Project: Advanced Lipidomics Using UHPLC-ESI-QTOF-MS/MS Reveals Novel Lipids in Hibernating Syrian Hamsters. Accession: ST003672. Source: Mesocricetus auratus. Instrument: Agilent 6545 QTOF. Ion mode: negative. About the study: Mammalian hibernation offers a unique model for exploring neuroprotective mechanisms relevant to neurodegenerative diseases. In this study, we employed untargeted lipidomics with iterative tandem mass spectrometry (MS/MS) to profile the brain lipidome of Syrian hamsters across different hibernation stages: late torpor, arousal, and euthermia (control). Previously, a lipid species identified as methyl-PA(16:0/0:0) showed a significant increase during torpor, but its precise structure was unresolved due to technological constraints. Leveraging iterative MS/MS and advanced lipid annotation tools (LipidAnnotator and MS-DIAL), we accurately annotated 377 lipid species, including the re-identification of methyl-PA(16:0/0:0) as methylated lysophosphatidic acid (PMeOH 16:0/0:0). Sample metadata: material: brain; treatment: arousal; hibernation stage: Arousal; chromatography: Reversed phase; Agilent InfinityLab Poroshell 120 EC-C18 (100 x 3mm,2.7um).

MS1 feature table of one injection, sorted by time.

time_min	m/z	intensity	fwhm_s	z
9.35	846.791	1.1e3	8	1
9.36	647.538	3.8e3	11	-
9.36	628.527	1.4e3	10	-
9.36	694.471	7.2e2	10	-
9.37	608.524	2.1e3	10	-
9.37	840.711	1.3e3	9	1
9.37	590.512	9.7e2	10	1
9.37	646.552	7.6e2	10	-
9.37	601.497	3.4e3	10	1
9.37	858.547	1.3e3	18	1
9.38	1578.166	4.7e3	9	-
9.38	581.393	1.3e3	49	1
9.39	1580.172	2.2e3	10	-
9.39	903.595	1.8e3	14	-
9.39	843.588	1.7e3	14	-
9.39	1662.174	1.2e3	10	1
9.39	985.604	8.7e2	12	-
9.39	609.526	8.4e2	11	-
9.39	838.490	7.0e2	15	-
9.40	794.547	2.7e3	15	-
9.40	822.570	1.4e3	14	1
9.40	798.580	7.8e2	12	-
9.41	621.472	4.5e3	20	-
9.41	985.595	8.3e2	14	-
9.42	1579.170	4.4e3	10	-
9.42	1660.169	2.0e3	10	1
9.42	171.065	2.0e3	58	-
9.42	916.569	1.2e3	14	1
9.42	882.546	9.4e2	16	-
9.42	774.543	2.5e3	11	-
9.42	690.507	1.1e3	9	1
9.42	1581.172	9.6e2	10	1
9.43	755.483	3.0e3	18	-
9.43	624.482	6.8e2	5	-
9.44	1065.602	3.8e3	18	1
9.44	876.549	1.7e3	17	-
9.44	796.546	1.4e3	17	1
9.45	744.554	1.2e3	15	1
9.45	172.957	1.0e3	8	-
9.45	878.544	9.3e2	20	1
9.45	998.573	8.2e2	21	-
9.45	924.588	8.2e2	16	-
9.46	767.541	3.6e3	10	1
9.46	1004.578	1.3e3	19	1
9.47	922.575	2.3e3	17	-
9.47	860.471	1.3e3	17	1
9.47	848.540	1.0e3	12	1
9.47	958.552	7.6e2	18	1
9.48	964.548	7.6e2	19	-
9.48	918.618	6.7e2	14	1
9.49	859.468	2.8e3	17	-
9.49	1146.602	2.4e3	19	1
9.49	837.486	1.4e3	18	-
9.49	925.591	9.6e2	15	-
9.49	985.570	9.0e2	8	-
9.49	904.573	8.1e2	17	-
9.50	923.579	1.2e3	17	-
9.50	751.546	1.1e3	9	1
9.51	941.471	1.4e3	19	-
9.51	723.518	9.0e2	14	-
9.51	1228.604	7.5e2	12	1
9.52	789.547	3.1e3	31	-
9.52	154.947	1.2e3	6	-
9.52	724.527	4.1e3	13	1
9.52	811.529	8.6e2	29	-
9.52	1188.588	7.4e2	21	1
9.52	165.040	6.7e2	15	-
9.53	101.060	1.1e3	11	-
9.53	892.528	9.4e2	30	-
9.53	942.474	7.9e2	20	-
9.53	806.531	6.9e2	12	1
9.55	761.531	1.4e3	9	-
9.57	760.527	2.6e3	10	-
9.57	810.525	2.0e3	39	-
9.57	121.029	1.3e3	14	-
9.57	1550.113	8.5e2	7	1
9.58	102.974	8.9e2	32	-
9.61	848.497	1.1e3	11	-
9.61	912.533	1.1e3	10	-
9.61	482.321	9.1e2	2	-
9.61	180.939	8.1e2	8	-
9.61	1076.538	7.4e2	10	-
9.62	410.279	2.2e3	56	-
9.62	1062.540	9.8e2	9	-
9.62	1200.551	8.3e2	7	-
9.62	748.300	8.3e2	10	-
9.62	970.532	8.0e2	11	-
9.62	898.536	2.4e3	10	1
9.62	666.297	1.5e3	10	-
9.62	726.317	1.3e3	9	1
9.62	584.294	1.2e3	7	1
9.62	1604.065	7.7e2	8	1
9.63	875.524	1.8e3	10	-
9.63	744.599	1.7e3	10	1
9.63	994.535	1.1e3	8	1
9.63	1119.553	1.1e3	11	-
9.63	1582.082	6.9e2	7	1
9.64	1036.547	3.5e3	10	1
9.64	644.314	1.2e3	8	1
9.64	981.541	7.5e2	9	-
9.64	913.536	6.7e2	8	-
9.65	793.552	4.3e3	14	-
9.65	960.605	1.8e3	9	-
9.65	888.519	9.5e2	9	1
9.65	850.499	7.6e2	5	-
9.65	808.320	7.6e2	11	-
9.66	894.524	1.1e3	12	1
9.66	936.498	8.4e2	12	1
9.67	1118.550	1.6e3	11	-
9.67	814.559	1.3e3	34	1
9.67	897.539	8.7e2	10	-
9.67	292.202	8.0e2	17	-
9.67	394.317	7.4e2	23	-
9.67	807.593	7.1e2	11	1
9.67	305.214	2.9e3	20	-
9.67	907.624	2.3e3	9	1
9.67	961.609	8.7e2	8	-
9.68	523.452	1.4e3	9	1
9.68	928.613	9.0e2	18	-
9.68	255.197	6.8e2	12	-
9.68	312.298	6.8e2	24	-
9.69	278.186	1.0e3	17	-
9.69	1091.614	9.1e2	14	-
9.70	1068.622	8.1e2	10	-
9.71	986.619	2.7e3	9	1
9.71	1008.610	2.6e3	14	1
9.72	599.544	1.6e3	10	-
9.72	306.218	9.8e2	2	-
9.72	1172.613	8.3e2	15	1
9.73	798.526	3.6e3	11	1
9.73	736.527	1.3e3	12	-
9.73	881.531	9.1e2	10	-
9.74	598.540	3.2e3	9	-
9.74	294.179	8.2e2	21	-
9.75	1090.612	1.4e3	15	-
9.75	847.613	7.6e2	15	-
9.76	880.529	1.7e3	12	-
9.76	172.997	1.3e3	20	-
9.77	606.481	2.2e3	11	1
9.78	909.484	1.1e3	10	1
9.78	962.531	9.2e2	10	-
9.78	1196.616	9.1e2	9	-
9.79	1032.612	3.1e3	10	-
9.80	816.554	2.4e3	11	1
9.80	383.316	1.2e3	26	-
9.80	1034.615	1.0e3	14	-
9.81	151.995	2.9e3	101	-
9.81	1114.614	1.6e3	9	1
9.81	519.283	1.1e3	52	1
9.81	237.081	6.9e2	71	-
9.82	976.610	7.2e2	18	-
9.82	805.499	6.9e2	12	-
9.83	1033.615	1.9e3	11	-
9.85	972.591	7.9e2	11	-
9.87	748.527	3.7e3	10	1
9.88	551.011	7.5e2	12	-
9.89	468.281	2.7e3	3	-
9.89	724.528	1.5e3	11	-
9.89	143.991	1.1e3	14	-
9.89	806.590	1.0e3	13	-
9.90	110.007	1.3e3	51	-
9.91	756.598	1.2e3	10	1
9.91	830.530	7.6e2	11	1
9.94	894.620	1.6e3	12	-
9.94	170.832	8.7e2	12	-
9.94	873.629	6.7e2	11	1
9.95	178.944	8.2e2	12	-
9.95	139.022	7.5e2	55	-
9.95	439.320	7.5e2	13	-
9.96	595.541	3.3e3	24	1
9.96	120.039	1.1e3	42	-
9.96	172.830	8.1e2	7	-
9.97	791.627	2.6e3	9	1
9.97	228.938	1.2e3	13	-
9.99	895.623	8.8e2	11	1
10.00	516.301	7.9e2	21	-
10.00	724.302	7.2e2	10	-
10.01	582.278	6.8e2	16	-
10.02	517.297	1.4e3	36	1
10.02	1070.550	1.0e3	10	1
10.03	988.547	1.7e3	10	1
10.03	699.518	8.0e2	17	1
10.03	169.973	6.6e2	27	-
10.04	906.544	3.6e3	12	1
10.04	823.560	1.9e3	10	-
10.05	186.113	7.3e2	62	-
10.06	270.251	7.2e2	23	-
10.07	827.520	8.1e2	13	-
10.07	642.299	7.9e2	9	-
10.07	468.281	3.6e3	8	-
10.07	736.527	2.0e3	10	-
10.07	664.281	1.4e3	13	1
10.07	746.284	8.0e2	17	-
10.08	396.315	9.9e2	15	-
10.09	715.526	8.0e2	11	-
10.10	469.299	1.9e3	19	-
10.10	824.497	1.3e3	10	-
10.10	550.519	1.2e3	8	-
10.10	970.535	9.6e2	12	-
10.10	946.533	9.1e2	14	-
10.11	1176.550	1.2e3	12	1
10.11	636.536	1.1e3	8	1
10.12	1012.547	4.1e3	12	1
10.12	748.298	1.0e3	11	-
10.12	1038.541	7.8e2	13	-
10.12	613.515	3.3e3	10	1
10.12	291.199	3.1e3	18	-
10.12	1094.549	2.3e3	13	1
10.12	666.296	1.9e3	11	-
10.12	644.315	1.2e3	11	1
10.12	737.531	1.1e3	11	-
10.12	889.536	7.5e2	8	1
10.12	665.516	7.5e2	9	-
10.13	874.535	2.8e3	12	1
10.13	584.293	1.4e3	10	1
10.13	1534.080	9.4e2	7	1
10.13	1556.065	8.6e2	8	1
10.13	871.527	6.6e2	11	-
10.14	395.313	2.2e3	20	-
10.14	851.525	1.9e3	11	1
10.14	864.519	1.3e3	10	1
10.14	726.317	1.3e3	10	1
10.14	956.539	1.3e3	13	1
10.14	873.538	8.3e2	13	-
10.15	775.546	1.8e3	14	1
10.15	213.058	1.5e3	25	-
10.15	664.513	1.4e3	11	-
10.15	808.320	7.9e2	12	-
10.15	825.502	7.7e2	8	-
10.15	910.515	6.7e2	9	-
10.16	586.496	1.3e3	10	-
10.16	319.230	1.2e3	15	-
10.16	667.300	8.5e2	11	-
10.16	102.974	7.3e2	5	-
10.17	912.497	9.6e2	12	1
10.17	906.501	6.7e2	8	-
10.17	970.625	2.7e3	10	1
10.18	774.543	3.5e3	13	-
10.18	870.523	1.1e3	12	-
10.18	905.621	9.6e2	12	-
10.19	482.298	9.3e2	51	-
10.19	1052.627	7.6e2	10	1
10.19	120.923	7.6e2	8	-
10.20	856.545	8.1e2	14	-
10.21	750.543	3.5e3	17	-
10.21	468.281	3.4e3	15	-
10.21	904.617	1.6e3	11	-
10.21	791.600	1.2e3	9	1
10.21	764.579	7.5e2	10	1
10.21	173.081	7.2e2	8	-
10.22	696.548	7.5e2	31	-
10.22	972.630	7.1e2	11	-
10.22	752.548	6.9e2	16	-
10.22	788.624	2.6e3	11	1
10.22	814.620	1.0e3	8	-
10.22	728.604	7.9e2	8	-
10.25	751.547	1.9e3	15	-
10.27	187.060	7.0e2	25	-
10.28	803.627	9.1e2	7	-
10.29	832.546	8.0e2	16	-
10.30	102.973	7.4e2	2	-
10.31	624.556	1.3e3	16	-
10.31	833.610	1.2e3	12	-
10.32	792.554	3.4e3	13	-
10.32	633.012	7.4e2	19	-
10.34	776.579	1.3e3	12	-
10.35	806.590	1.8e3	12	1
10.35	793.557	1.7e3	12	1
10.37	147.004	2.0e3	68	-
10.37	695.545	1.5e3	38	-
10.40	124.966	9.9e2	53	-
10.41	228.938	1.9e3	35	-
10.42	1006.008	1.3e3	57	-
10.42	123.968	1.1e3	36	-
10.42	427.017	9.7e2	62	-
10.43	143.991	1.7e3	37	-
10.43	715.972	1.7e3	99	-
10.43	441.032	9.0e2	30	-
10.43	430.985	7.3e2	5	-
10.46	160.934	8.3e2	53	-
10.46	799.010	7.7e2	61	-
10.47	169.984	7.9e2	11	-
10.48	593.019	1.9e3	61	-
10.48	468.281	1.9e3	12	-
10.48	200.892	8.5e2	9	-
10.49	167.975	1.6e3	58	-
10.49	791.578	7.6e2	9	-
10.50	345.014	1.1e3	54	-
10.50	410.407	1.1e3	31	-
10.52	170.832	1.8e3	32	-
10.52	352.998	9.5e2	59	-
10.52	185.944	8.1e2	20	-
10.52	174.827	7.1e2	21	-
10.52	789.571	3.8e3	11	1
10.55	172.830	1.1e3	36	-
10.55	148.982	6.6e2	35	-
10.56	149.978	2.1e3	49	-
10.56	962.620	1.8e3	11	1
10.56	800.624	7.0e2	12	-
10.57	446.960	7.2e2	30	-
10.58	146.966	1.9e3	32	-
10.58	180.939	9.6e2	79	-
10.58	188.962	7.3e2	13	-
10.59	988.634	7.9e2	6	1
10.61	158.938	1.1e3	23	-
10.61	551.012	1.0e3	39	-
10.61	306.995	8.3e2	27	-
10.62	182.970	1.4e3	41	-
10.62	176.948	1.3e3	61	-
10.62	168.835	1.1e3	37	-
10.62	359.030	6.7e2	56	-
10.63	1039.925	7.0e2	49	-
10.64	101.966	2.2e3	89	-
10.64	675.021	1.4e3	35	-
10.64	169.983	7.7e2	10	-
10.66	639.530	9.6e2	10	-
10.67	802.596	1.0e3	11	1
10.67	101.002	7.0e2	5	-
10.68	832.606	3.2e3	14	1
10.69	409.404	2.8e3	36	-
10.69	636.556	2.6e3	13	1
10.69	471.001	7.8e2	40	-
10.70	430.982	7.0e2	33	-
10.71	439.320	1.2e3	24	-
10.71	752.550	2.0e3	12	1
10.71	914.548	1.4e3	12	-
10.71	914.610	9.8e2	15	1
10.71	113.023	8.0e2	34	-
10.71	531.313	7.3e2	26	-
10.73	832.546	3.3e3	11	-
10.73	834.612	6.9e2	7	-
10.74	996.551	9.0e2	12	1
10.74	675.516	6.9e2	11	-
10.76	833.549	1.5e3	11	1
10.76	779.598	9.4e2	13	-
10.76	674.512	1.4e3	10	-
10.76	170.968	7.4e2	36	-
10.77	915.552	9.4e2	13	1
10.79	778.594	1.7e3	15	-
10.84	815.588	2.8e3	17	1
10.85	818.567	7.9e2	17	-
10.86	499.451	1.4e3	9	1
10.86	882.541	1.3e3	12	1
10.86	710.322	8.5e2	12	1
10.86	964.543	7.8e2	8	-
10.86	938.549	4.1e3	11	1
10.86	1102.554	1.3e3	11	1
10.86	1021.555	1.2e3	12	-
10.86	650.302	1.1e3	12	-
10.88	832.502	6.8e2	8	-
10.90	1020.552	2.4e3	10	-
10.90	732.304	8.3e2	12	-
10.91	628.320	9.7e2	7	-
10.91	918.633	1.2e3	10	-
10.91	870.621	9.8e2	15	1
10.91	568.298	7.9e2	8	-
10.91	896.536	6.7e2	13	-
10.92	134.894	8.2e2	27	-
10.92	792.326	8.0e2	10	-
10.96	551.009	7.2e2	9	-
10.97	804.555	7.5e2	9	-
10.98	941.003	4.9e3	121	-
10.99	119.923	2.3e3	72	-
11.00	1165.258	2.3e3	9	-
11.01	297.046	2.6e3	10	-
11.01	968.618	1.0e3	13	-
11.02	1164.260	1.9e3	10	-
11.02	1166.259	1.6e3	11	1
11.03	1163.259	1.6e3	10	-
11.04	225.025	2.7e3	11	-
11.04	149.009	2.4e3	11	-
11.04	828.611	1.0e3	13	-
11.05	224.028	4.0e3	12	-
11.05	1022.567	2.0e3	11	-
11.05	941.568	2.0e3	12	-
11.05	1104.569	1.1e3	11	1
11.05	101.002	7.2e2	14	-
11.06	800.559	1.3e3	8	1
11.06	298.047	8.0e2	11	-
11.07	940.564	3.7e3	13	-
11.07	884.557	1.2e3	13	1
11.07	942.569	8.6e2	9	-
11.07	861.543	7.2e2	13	-
11.08	865.626	4.1e3	9	1
11.08	887.617	1.1e3	18	-
11.09	864.534	1.9e3	10	1
11.09	972.641	1.2e3	7	-
11.09	946.537	1.0e3	9	-
11.09	1023.570	9.6e2	13	-
11.10	782.531	3.8e3	9	1
11.11	841.602	1.1e3	10	-
11.11	808.531	7.1e2	5	-
11.13	973.645	7.0e2	8	-
11.13	169.086	7.0e2	28	-
11.15	188.965	7.2e2	10	-
11.16	445.256	7.3e2	16	-
11.16	886.614	2.0e3	19	-
11.16	555.348	7.7e2	15	-
11.17	1016.623	2.1e3	7	1
11.17	582.368	1.9e3	18	-
